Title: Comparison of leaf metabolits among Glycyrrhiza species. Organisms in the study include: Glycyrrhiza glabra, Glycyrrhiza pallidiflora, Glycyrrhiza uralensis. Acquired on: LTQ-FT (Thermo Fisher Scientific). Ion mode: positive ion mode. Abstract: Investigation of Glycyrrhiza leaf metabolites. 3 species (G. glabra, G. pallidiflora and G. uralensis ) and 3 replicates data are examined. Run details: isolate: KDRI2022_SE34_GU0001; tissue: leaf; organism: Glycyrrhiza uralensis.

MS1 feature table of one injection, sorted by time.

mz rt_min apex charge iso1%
1005.220 30.20 1.5e4 - -
306.075 30.22 5.0e4 - -
309.999 30.22 3.9e4 - -
465.103 30.22 3.6e4 - -
701.194 30.22 2.5e4 - -
1118.724 30.22 2.1e4 - -
808.191 30.22 2.0e4 2 106
476.221 30.22 1.6e4 - -
614.170 30.25 4.1e4 - -
1107.354 30.25 3.8e4 1 51
1238.342 30.25 2.3e4 1 45
236.184 30.25 1.8e4 - -
562.163 30.25 1.5e4 - -
709.199 30.27 8.3e4 1 27
306.082 30.27 6.4e4 - -
305.570 30.27 5.1e4 2 45
305.571 30.27 4.5e4 2 51
316.572 30.27 3.3e4 - -
203.723 30.27 2.9e4 - -
203.715 30.27 1.7e4 3 39
621.651 30.27 1.6e4 2 47
935.214 30.30 7.4e4 2 94
303.050 30.30 5.5e4 - -
1240.292 30.30 2.8e4 2 118
203.717 30.30 2.7e4 3 62
305.583 30.32 9.6e4 - -
345.571 30.32 8.5e4 2 24
203.723 30.32 7.2e4 3 29
305.578 30.32 5.6e4 - -
203.721 30.32 4.2e4 3 49
955.236 30.32 2.7e4 1 66
950.279 30.32 2.2e4 - -
1219.437 30.32 2.2e4 1 105
203.719 30.32 2.1e4 3 34
311.995 30.32 1.5e4 - -
630.108 30.35 3.8e4 2 60
467.119 30.35 2.6e4 - -
933.193 30.35 2.3e4 1 32
630.125 30.35 2.3e4 2 57
622.146 30.35 1.7e4 2 119
345.572 30.37 6.5e4 2 32
316.564 30.37 3.8e4 - -
305.586 30.37 3.6e4 - -
655.126 30.37 1.8e4 - -
345.563 30.37 1.7e4 2 28
305.588 30.37 1.5e4 - -
933.231 30.37 1.5e4 - -
665.264 30.40 7.5e4 1 26
660.308 30.40 5.3e4 1 33
695.114 30.40 3.2e4 1 24
625.270 30.40 2.8e4 - -
271.188 30.40 2.5e4 - -
665.233 30.40 1.6e4 - -
595.166 30.43 2.4e4 - -
316.575 30.43 1.7e4 - -
468.187 30.48 3.7e4 - -
379.039 30.48 2.7e4 - -
799.158 30.48 2.3e4 - -
533.127 30.48 1.9e4 - -
490.228 30.48 1.6e4 - -
486.208 30.51 2.1e4 - -
624.287 30.51 1.5e4 - -
473.142 30.54 2.9e4 - -
817.241 30.54 2.9e4 1 41
491.164 30.54 2.4e4 - -
468.187 30.56 3.5e4 1 21
434.116 30.56 2.5e4 - -
943.273 30.56 1.7e4 1 61
503.249 30.58 5.7e4 1 30
543.242 30.58 5.5e4 1 15
538.286 30.58 2.1e4 - -
540.244 30.61 8.1e4 1 34
538.229 30.61 4.5e4 1 23
543.184 30.61 4.3e4 1 18
433.109 30.61 2.7e4 - -
545.200 30.63 9.3e4 1 32
503.191 30.63 5.1e4 1 23
433.101 30.63 3.8e4 1 25
641.172 30.63 2.9e4 - -
523.218 30.63 2.1e4 - -
1005.252 30.63 1.9e4 - -
380.032 30.70 6.0e4 - -
492.244 30.70 5.0e4 1 25
434.117 30.70 2.6e4 - -
1125.686 30.70 2.4e4 - -
497.200 30.73 4.0e4 1 25
767.167 30.73 3.7e4 1 26
447.129 30.75 2.5e4 - -
465.233 30.75 2.2e4 - -
447.223 30.75 1.9e4 - -
469.354 30.75 1.7e4 - -
535.145 30.78 3.9e4 1 21
799.158 30.78 3.6e4 1 32
271.188 30.78 2.9e4 - -
487.199 30.78 2.3e4 1 22
487.209 30.78 2.2e4 - -
482.244 30.78 1.9e4 - -
482.254 30.78 1.6e4 - -
821.139 30.80 1.8e4 - -
451.124 30.83 2.2e4 - -
473.202 30.86 1.8e4 - -
906.362 30.88 5.0e4 1 45
911.317 30.92 3.0e4 1 39
810.400 30.95 4.0e4 - -
651.156 30.95 2.9e4 1 38
379.039 30.95 2.7e4 - -
469.354 30.95 1.8e4 - -
414.234 30.95 1.7e4 - -
377.042 30.98 3.5e4 - -
512.176 30.98 2.7e4 - -
517.132 30.98 1.8e4 - -
419.189 30.98 1.5e4 - -
455.095 31.10 6.0e4 1 25
311.995 31.10 1.6e4 - -
216.553 31.13 1.6e4 - -
433.100 31.15 6.4e4 1 23
433.108 31.15 5.0e4 1 12
810.902 31.15 3.5e4 - -
887.202 31.15 1.6e4 - -
308.001 31.18 5.9e4 - -
377.042 31.18 4.4e4 - -
417.103 31.18 2.4e4 - -
610.260 31.18 2.4e4 - -
611.288 31.18 2.2e4 - -
610.275 31.18 1.8e4 - -
216.554 31.18 1.6e4 - -
439.085 31.18 1.5e4 - -
567.098 31.22 4.1e4 1 27
589.080 31.22 2.3e4 - -
811.921 31.22 2.0e4 - -
380.032 31.25 6.0e4 - -
417.103 31.25 1.5e4 - -
441.173 31.27 2.9e4 - -
432.186 31.30 2.2e4 - -
1029.273 31.33 7.4e4 1 47
379.039 31.40 2.7e4 1 12
815.152 31.40 2.2e4 - -
436.218 31.42 3.9e4 1 24
811.402 31.42 1.7e4 - -
805.145 31.42 1.6e4 - -
783.163 31.45 3.5e4 - -
441.173 31.45 3.4e4 1 19
235.181 31.49 8.8e4 - -
293.053 31.49 1.5e4 2 55
519.241 31.51 1.7e4 - -
702.261 31.51 1.6e4 - -
303.050 31.53 5.6e4 - -
377.042 31.53 4.0e4 - -
309.999 31.53 3.6e4 - -
555.072 31.53 1.8e4 - -
311.995 31.53 1.6e4 - -
742.293 31.56 3.3e4 1 47
747.248 31.56 2.6e4 - -
549.055 31.56 2.2e4 - -
243.539 31.56 2.1e4 - -
1042.464 31.56 1.7e4 - -
665.263 31.58 1.5e4 - -
929.143 31.60 4.7e4 - -
1189.362 31.60 3.7e4 1 40
467.106 31.60 3.1e4 - -
545.202 31.60 2.3e4 - -
484.070 31.60 1.6e4 - -
951.159 31.63 8.4e4 - -
487.079 31.63 7.3e4 - -
293.055 31.63 5.1e4 2 30
929.179 31.63 4.1e4 1 66
614.245 31.63 2.3e4 - -
243.543 31.65 2.7e4 - -
243.538 31.65 2.1e4 - -
619.200 31.65 2.1e4 - -
485.080 31.67 1.8e4 - -
271.188 31.69 3.2e4 - -
484.061 31.72 1.6e4 2 45
484.578 31.74 5.9e4 - -
952.163 31.74 3.7e4 1 30
410.181 31.74 3.2e4 - -
379.039 31.74 3.1e4 - -
243.543 31.74 2.5e4 - -
1042.965 31.74 2.4e4 - -
243.538 31.74 2.1e4 - -
781.156 31.74 1.6e4 - -
1081.245 31.76 7.2e4 - -
948.174 31.76 6.8e4 - -
617.148 31.76 6.5e4 1 27
1073.378 31.76 4.4e4 1 66
1181.224 31.76 3.3e4 - -
475.575 31.76 2.6e4 - -
448.102 31.76 1.8e4 - -
949.678 31.76 1.6e4 - -
948.113 31.76 1.5e4 1 73
380.032 31.79 6.0e4 1 21
1393.293 31.79 4.2e4 - -
951.213 31.79 2.7e4 - -
449.108 31.79 2.1e4 - -
717.629 31.79 1.9e4 - -
307.994 31.79 1.6e4 - -
465.116 31.81 7.8e4 1 22
232.553 31.81 7.5e4 2 20
232.550 31.81 6.8e4 2 27
1180.221 31.81 3.8e4 2 149
